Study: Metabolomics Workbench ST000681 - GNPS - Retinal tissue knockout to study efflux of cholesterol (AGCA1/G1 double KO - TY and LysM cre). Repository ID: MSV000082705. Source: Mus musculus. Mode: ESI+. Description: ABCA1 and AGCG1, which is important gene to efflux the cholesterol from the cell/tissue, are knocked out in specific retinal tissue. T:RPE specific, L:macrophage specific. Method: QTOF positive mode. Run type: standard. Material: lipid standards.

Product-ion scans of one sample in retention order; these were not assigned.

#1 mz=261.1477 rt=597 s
{"masses": [98.978, 116.987, 139.999, 158.012, 159.013, 160.045, 177.011, 177.044, 178.008, 178.049, 195.050, 196.058, 242.972, 242.983],
 "heights": [911, 495, 417, 388, 578, 457, 504, 797, 729, 999, 344, 321, 385, 329]}

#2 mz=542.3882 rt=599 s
{"masses": [101.061, 175.133, 217.138, 352.236, 352.263, 352.357, 409.282, 426.308, 498.265, 498.337, 507.339, 525.354, 525.379, 542.388],
 "heights": [60, 37, 43, 53, 48, 118, 192, 244, 45, 999, 92, 109, 80, 584]}

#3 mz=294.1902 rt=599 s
{"masses": [59.050, 87.043, 115.075, 149.022, 161.096, 163.977, 181.979, 203.100, 205.013, 205.158, 206.004, 206.988, 221.122, 277.176],
 "heights": [32, 83, 45, 999, 131, 39, 159, 50, 119, 79, 50, 34, 50, 112]}

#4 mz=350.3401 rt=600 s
{"masses": [149.025, 175.132, 199.028, 229.106, 285.171, 294.190, 303.184, 309.227, 315.152, 315.181, 326.179, 326.251, 326.324, 350.342],
 "heights": [63, 102, 47, 51, 78, 55, 60, 943, 39, 262, 51, 148, 43, 999]}

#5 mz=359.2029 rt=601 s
{"masses": [154.122, 285.170, 301.146, 309.227, 313.196, 315.181, 326.248, 326.273, 342.097, 350.197, 350.236, 350.250, 350.343, 359.204],
 "heights": [22, 36, 73, 342, 95, 105, 63, 19, 68, 24, 28, 29, 826, 999]}

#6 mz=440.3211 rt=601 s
{"masses": [59.052, 87.044, 115.076, 175.135, 203.127, 301.139, 309.228, 313.199, 315.179, 342.096, 350.344, 359.205, 405.280, 440.319],
 "heights": [60, 82, 71, 47, 59, 61, 116, 74, 46, 71, 444, 999, 45, 498]}

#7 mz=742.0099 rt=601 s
{"masses": [175.137, 233.174, 350.342, 359.208, 423.270, 423.286, 440.300, 483.354, 500.298, 500.379, 577.836, 577.860, 659.944, 742.006],
 "heights": [102, 94, 184, 417, 49, 52, 745, 504, 52, 999, 54, 125, 63, 533]}

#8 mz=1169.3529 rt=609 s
{"masses": [59.062, 301.141, 509.459, 523.470, 537.489, 551.499, 782.527, 782.725, 890.248, 891.246, 1169.352],
 "heights": [16, 25, 83, 84, 80, 16, 16, 261, 77, 700, 999]}

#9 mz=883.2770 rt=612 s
{"masses": [577.806, 578.816, 579.822, 580.829, 581.832, 582.838, 609.866, 610.873, 611.880, 612.884, 613.889, 823.426, 883.278],
 "heights": [18, 172, 176, 115, 46, 7, 8, 98, 95, 55, 22, 6, 999]}

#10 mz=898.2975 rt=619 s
{"masses": [592.833, 593.839, 594.845, 595.850, 596.858, 597.864, 599.506, 601.518, 609.868, 610.875, 611.881, 612.885, 613.894, 898.300],
 "heights": [12, 122, 150, 111, 68, 30, 15, 22, 83, 79, 53, 28, 11, 999]}

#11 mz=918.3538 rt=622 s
{"masses": [611.934, 612.887, 613.892, 614.901, 615.524, 615.897, 915.427, 918.353],
 "heights": [46, 312, 999, 323, 52, 68, 49, 968]}

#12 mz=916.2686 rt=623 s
{"masses": [610.874, 611.878, 612.884, 613.891, 614.896, 913.421],
 "heights": [229, 999, 979, 583, 121, 47]}

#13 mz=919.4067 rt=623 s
{"masses": [611.881, 612.888, 613.891, 614.894, 615.904, 616.521, 616.895, 916.425],
 "heights": [27, 187, 999, 985, 235, 40, 31, 50]}

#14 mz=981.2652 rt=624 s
{"masses": [922.302, 923.306, 958.375, 981.267],
 "heights": [43, 112, 999, 330]}

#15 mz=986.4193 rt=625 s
{"masses": [88.112, 921.293, 922.310, 923.310, 958.374, 981.268, 981.386, 981.592, 986.419],
 "heights": [102, 17, 25, 107, 279, 297, 55, 8, 999]}

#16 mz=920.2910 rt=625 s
{"masses": [612.887, 613.893, 614.896, 615.898, 616.904, 917.411],
 "heights": [32, 394, 873, 999, 64, 39]}

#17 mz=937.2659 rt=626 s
{"masses": [613.895, 614.898, 615.901, 616.906, 920.303, 937.274],
 "heights": [192, 454, 537, 32, 999, 506]}

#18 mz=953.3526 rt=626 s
{"masses": [59.063, 613.896, 614.895, 615.902, 920.295, 937.274, 953.340],
 "heights": [24, 44, 113, 140, 501, 999, 293]}

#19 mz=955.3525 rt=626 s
{"masses": [59.063, 614.877, 614.906, 615.896, 920.299, 937.274, 953.348, 953.582, 953.720, 955.358],
 "heights": [84, 24, 45, 79, 319, 741, 427, 19, 33, 999]}

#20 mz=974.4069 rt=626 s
{"masses": [614.897, 615.898, 920.303, 920.367, 937.277, 953.349, 953.712, 955.355, 974.397],
 "heights": [35, 28, 125, 40, 406, 221, 23, 999, 56]}

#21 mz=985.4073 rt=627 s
{"masses": [88.112, 614.897, 615.908, 920.302, 920.362, 937.277, 953.342, 953.718, 955.365, 955.604, 974.214, 974.415, 985.413],
 "heights": [51, 22, 27, 157, 46, 407, 186, 22, 999, 23, 24, 257, 522]}

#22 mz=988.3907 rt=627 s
{"masses": [88.113, 920.274, 920.308, 920.353, 937.273, 953.346, 955.364, 974.409, 985.256, 985.300, 985.414, 985.542, 985.719, 985.806],
 "heights": [203, 56, 86, 59, 396, 221, 936, 246, 49, 38, 999, 44, 37, 51]}

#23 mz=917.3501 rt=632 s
{"masses": [611.880, 612.886, 613.891, 614.894, 829.727, 917.348],
 "heights": [38, 473, 272, 24, 632, 999]}

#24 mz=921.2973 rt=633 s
{"masses": [611.882, 612.883, 613.892, 614.895, 615.892, 616.897, 829.728, 917.345, 917.829, 921.297],
 "heights": [38, 423, 215, 38, 29, 23, 107, 975, 26, 999]}

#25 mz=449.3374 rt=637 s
{"masses": [59.062, 279.093, 303.146, 337.213, 449.339],
 "heights": [999, 20, 66, 227, 671]}

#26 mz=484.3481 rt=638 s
{"masses": [101.059, 175.130, 217.142, 303.150, 337.214, 449.340, 467.320, 484.346],
 "heights": [37, 21, 26, 21, 86, 999, 203, 466]}

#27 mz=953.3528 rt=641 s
{"masses": [389.253, 396.261, 537.493, 551.507, 565.522, 579.537, 761.515, 773.544, 773.566, 791.559, 838.621, 838.792, 864.566, 953.359],
 "heights": [219, 223, 62, 539, 179, 270, 40, 51, 32, 36, 257, 999, 94, 833]}

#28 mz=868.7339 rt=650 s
{"masses": [579.534, 580.538, 581.540, 866.057],
 "heights": [481, 987, 999, 32]}

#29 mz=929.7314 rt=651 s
{"masses": [871.767, 887.739, 907.848, 919.848, 929.730],
 "heights": [300, 21, 999, 79, 679]}

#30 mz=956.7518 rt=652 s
{"masses": [871.774, 874.782, 907.846, 912.771, 929.732, 936.897, 956.753],
 "heights": [624, 41, 103, 23, 141, 999, 650]}

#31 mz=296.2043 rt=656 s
{"masses": [121.028, 149.023, 205.085, 279.160],
 "heights": [31, 999, 173, 178]}

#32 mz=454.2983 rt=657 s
{"masses": [101.060, 149.022, 205.087, 279.162, 301.140, 413.265, 437.275, 454.300],
 "heights": [33, 887, 133, 237, 66, 999, 26, 371]}

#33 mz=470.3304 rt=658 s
{"masses": [59.050, 87.045, 175.132, 203.129, 233.173, 279.162, 301.142, 413.266, 437.264, 453.306, 454.303, 470.332],
 "heights": [44, 35, 68, 47, 40, 46, 63, 999, 24, 220, 466, 608]}

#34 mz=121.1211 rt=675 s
{"masses": [53.005, 55.025, 60.046, 61.048, 61.066, 65.040, 68.997, 79.074, 93.034, 98.035, 103.112, 121.120],
 "heights": [221, 20, 99, 91, 693, 999, 25, 32, 67, 32, 59, 125]}

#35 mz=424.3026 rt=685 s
{"masses": [88.112, 101.059, 146.152, 149.023, 159.064, 187.097, 217.144, 239.147, 301.140, 339.156, 341.172, 407.260, 407.297, 407.332],
 "heights": [300, 358, 219, 275, 187, 166, 214, 871, 242, 475, 164, 275, 317, 999]}

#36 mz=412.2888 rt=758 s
{"masses": [59.050, 87.043, 149.022, 167.033, 175.135, 203.123, 279.160, 391.284, 395.265, 412.290],
 "heights": [44, 24, 999, 144, 39, 25, 78, 249, 158, 173]}

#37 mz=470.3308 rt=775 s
{"masses": [59.052, 175.134, 233.170, 365.257, 366.316, 367.269, 382.242, 382.275, 384.332, 453.303],
 "heights": [29, 76, 28, 26, 28, 307, 40, 60, 999, 110]}

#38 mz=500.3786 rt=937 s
{"masses": [59.052, 117.091, 175.132, 233.176, 251.189, 291.219, 309.222, 349.256, 367.265, 425.312, 442.277, 442.336, 483.355, 500.378],
 "heights": [113, 46, 274, 232, 52, 102, 42, 41, 70, 753, 69, 521, 641, 999]}

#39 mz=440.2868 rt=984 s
{"masses": [87.043, 175.133, 203.134, 309.224, 337.228, 354.371, 366.326, 367.269, 384.288, 384.332],
 "heights": [27, 51, 26, 29, 59, 44, 28, 155, 29, 999]}

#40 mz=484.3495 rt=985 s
{"masses": [101.060, 175.135, 233.179, 309.229, 367.279, 383.324, 384.335, 425.312, 440.279, 440.324, 442.279, 442.331, 467.324, 484.351],
 "heights": [141, 301, 136, 107, 99, 95, 999, 801, 189, 160, 93, 539, 431, 641]}

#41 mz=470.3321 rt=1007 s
{"masses": [59.050, 87.050, 149.024, 175.133, 233.177, 367.271, 384.292, 384.336, 453.297, 453.324, 470.334],
 "heights": [57, 25, 72, 76, 29, 227, 25, 999, 26, 21, 156]}

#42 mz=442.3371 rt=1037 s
{"masses": [59.053, 117.090, 175.131, 233.183, 251.178, 291.212, 291.220, 349.267, 425.310, 425.352, 442.341],
 "heights": [303, 127, 216, 152, 29, 46, 77, 68, 999, 56, 324]}

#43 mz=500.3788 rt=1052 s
{"masses": [59.050, 149.023, 167.035, 205.083, 209.082, 279.152, 303.018, 355.074, 358.081, 371.095, 391.285, 483.336, 483.365, 500.383],
 "heights": [46, 999, 124, 62, 40, 39, 58, 50, 40, 54, 136, 82, 45, 192]}

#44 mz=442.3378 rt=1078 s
{"masses": [57.037, 59.051, 149.023, 175.132, 181.051, 233.174, 233.195, 251.180, 251.191, 291.217, 357.154, 423.980, 425.305, 442.338],
 "heights": [40, 183, 661, 377, 29, 163, 33, 68, 34, 158, 108, 29, 999, 981]}
